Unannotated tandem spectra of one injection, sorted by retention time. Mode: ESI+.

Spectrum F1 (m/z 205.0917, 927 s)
Ion m/z, RA
100.0761, 2.72
149.0228, 13.70
170.9536, 2.55
174.9725, 12.12
205.0919, 100.00

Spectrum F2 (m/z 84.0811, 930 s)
Ion m/z, RA
55.0549, 1.73
56.0502, 20.61
67.0549, 2.94
82.0652, 0.56
84.0812, 100.00

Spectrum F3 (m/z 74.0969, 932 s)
Ion m/z, RA
56.0501, 25.20
57.0343, 4.77
57.0454, 3.66
57.0537, 0.99
74.0969, 100.00

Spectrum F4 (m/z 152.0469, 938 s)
Ion m/z, RA
58.0659, 33.59
59.0736, 29.66
119.0799, 1.66
152.0470, 100.00

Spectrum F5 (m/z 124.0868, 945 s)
Ion m/z, RA
101.0087, 9.89
119.0190, 78.08
124.0868, 100.00

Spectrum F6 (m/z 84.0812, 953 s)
Ion m/z, RA
55.0551, 0.78
56.0502, 28.88
67.0549, 3.17
84.0812, 100.00

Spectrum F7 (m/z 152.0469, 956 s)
Ion m/z, RA
58.0658, 36.52
59.0736, 35.84
106.0648, 1.47
107.0492, 1.64
124.0754, 2.65
134.0600, 2.60
152.0469, 100.00

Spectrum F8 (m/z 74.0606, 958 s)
Ion m/z, RA
56.0502, 93.74
57.0342, 21.13
57.0535, 2.99
74.0606, 100.00

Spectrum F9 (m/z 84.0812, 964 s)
Ion m/z, RA
55.0549, 1.95
56.0502, 34.89
67.0546, 1.69
84.0812, 100.00

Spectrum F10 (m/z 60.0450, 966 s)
Ion m/z, RA
60.0451, 100.00
60.0585, 21.77
60.0644, 69.38

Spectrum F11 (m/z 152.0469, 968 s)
Ion m/z, RA
58.0658, 31.96
59.0489, 0.89
59.0736, 28.64
75.9734, 0.86
95.0609, 1.07
96.0445, 0.87
96.0817, 0.90
107.0493, 1.47
107.0602, 0.93
110.0609, 0.97
110.0714, 1.14
124.0866, 1.57
134.0598, 2.15
135.0554, 1.35
152.0470, 100.00

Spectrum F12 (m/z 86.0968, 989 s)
Ion m/z, RA
58.0657, 1.77
69.0341, 2.26
69.0704, 10.14
86.0968, 100.00

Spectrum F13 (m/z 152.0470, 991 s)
Ion m/z, RA
58.0658, 33.81
59.0736, 28.96
65.0756, 0.94
71.0739, 0.99
107.0605, 0.87
112.9316, 0.86
124.0759, 1.64
134.0605, 1.42
135.0659, 1.19
152.0469, 100.00

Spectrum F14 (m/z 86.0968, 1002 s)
Ion m/z, RA
58.0659, 2.08
69.0705, 11.83
86.0969, 100.00

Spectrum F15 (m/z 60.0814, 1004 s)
Ion m/z, RA
60.0451, 100.00
60.0585, 24.41
60.0644, 83.15
60.0814, 22.77

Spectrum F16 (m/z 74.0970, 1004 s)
Ion m/z, RA
55.0962, 1.16
56.0502, 35.67
57.0343, 9.85
57.0454, 5.85
57.0536, 2.01
59.2195, 1.05
65.0377, 1.29
65.5870, 1.03
67.0471, 1.42
74.0970, 100.00

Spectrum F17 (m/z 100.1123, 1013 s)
Ion m/z, RA
55.0549, 49.10
82.0656, 9.58
83.0859, 100.00
100.1120, 8.76

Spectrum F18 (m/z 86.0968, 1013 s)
Ion m/z, RA
58.0658, 2.59
69.0338, 2.33
69.0703, 10.33
86.0969, 100.00

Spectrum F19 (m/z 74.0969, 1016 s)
Ion m/z, RA
56.0502, 26.42
57.0341, 7.59
57.0453, 2.87
65.4649, 1.41
74.0970, 100.00

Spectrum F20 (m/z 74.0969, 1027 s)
Ion m/z, RA
56.0501, 24.22
57.0341, 4.74
57.0454, 1.55
74.0969, 100.00

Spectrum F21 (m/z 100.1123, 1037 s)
Ion m/z, RA
55.0548, 50.39
56.0498, 5.62
82.0659, 6.12
83.0860, 100.00
100.1123, 22.84

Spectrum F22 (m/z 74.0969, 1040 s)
Ion m/z, RA
56.0501, 17.88
57.0342, 2.45
57.0454, 2.54
74.0970, 100.00

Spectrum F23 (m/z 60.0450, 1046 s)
Ion m/z, RA
55.2115, 1.12
60.0450, 100.00

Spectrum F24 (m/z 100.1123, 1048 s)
Ion m/z, RA
55.0549, 52.44
82.0655, 6.81
83.0860, 100.00
100.1122, 24.21

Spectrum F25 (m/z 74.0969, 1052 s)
Ion m/z, RA
56.0502, 13.57
57.0344, 3.35
57.0455, 3.92
63.2283, 1.04
74.0970, 100.00

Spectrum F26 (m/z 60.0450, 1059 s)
Ion m/z, RA
60.0451, 100.00
60.0644, 47.63

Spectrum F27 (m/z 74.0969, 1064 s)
Ion m/z, RA
56.0502, 12.05
57.0342, 1.44
57.0455, 3.07
57.0705, 1.50
61.9904, 0.83
72.1050, 0.99
74.0970, 100.00

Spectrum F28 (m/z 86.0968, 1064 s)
Ion m/z, RA
58.0656, 2.75
69.0703, 13.87
86.0968, 100.00

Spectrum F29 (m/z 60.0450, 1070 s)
Ion m/z, RA
50.1668, 1.09
60.0450, 100.00

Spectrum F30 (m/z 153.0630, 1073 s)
Ion m/z, RA
70.0658, 14.19
95.0608, 17.74
111.9226, 13.66
125.0708, 16.83
125.1069, 15.24
129.9326, 49.04
135.0915, 53.22
136.0502, 44.41
153.0644, 100.00

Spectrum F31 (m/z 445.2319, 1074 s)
Ion m/z, RA
59.0611, 100.00
70.0378, 3.82
89.8847, 3.50
206.9529, 14.14
206.9768, 11.63
387.1371, 5.87

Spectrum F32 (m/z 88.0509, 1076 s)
Ion m/z, RA
70.0656, 100.00
72.9987, 7.16
80.0488, 8.41
88.0509, 36.83

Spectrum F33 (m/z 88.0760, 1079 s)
Ion m/z, RA
70.0656, 40.97
85.0882, 4.03
88.0761, 100.00

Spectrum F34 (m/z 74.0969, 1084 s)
Ion m/z, RA
56.0501, 12.28
57.0342, 3.17
57.0455, 2.57
57.0707, 1.12
57.9262, 0.92
74.0970, 100.00

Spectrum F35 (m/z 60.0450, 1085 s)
Ion m/z, RA
53.4749, 1.24
53.7290, 1.23
60.0451, 100.00

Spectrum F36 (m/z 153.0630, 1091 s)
Ion m/z, RA
58.9896, 7.07
129.9323, 33.59
135.0912, 32.61
136.0503, 10.05
153.0643, 100.00

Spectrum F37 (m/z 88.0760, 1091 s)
Ion m/z, RA
51.0794, 5.44
70.0657, 61.13
70.9701, 4.05
72.9986, 5.72
88.0760, 100.00

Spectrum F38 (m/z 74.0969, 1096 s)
Ion m/z, RA
56.0502, 12.24
57.0343, 2.75
57.0454, 1.69
57.0706, 1.20
74.0970, 100.00

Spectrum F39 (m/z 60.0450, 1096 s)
Ion m/z, RA
52.3733, 1.13
54.3285, 1.15
60.0451, 100.00

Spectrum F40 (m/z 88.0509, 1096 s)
Ion m/z, RA
63.8927, 9.56
70.0657, 100.00
71.0503, 8.41
88.0509, 61.96

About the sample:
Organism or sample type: Homo sapiens
Instrument: Q-Exactive HF
Time: before training
Treatment: before mindfulness training (control)
Project: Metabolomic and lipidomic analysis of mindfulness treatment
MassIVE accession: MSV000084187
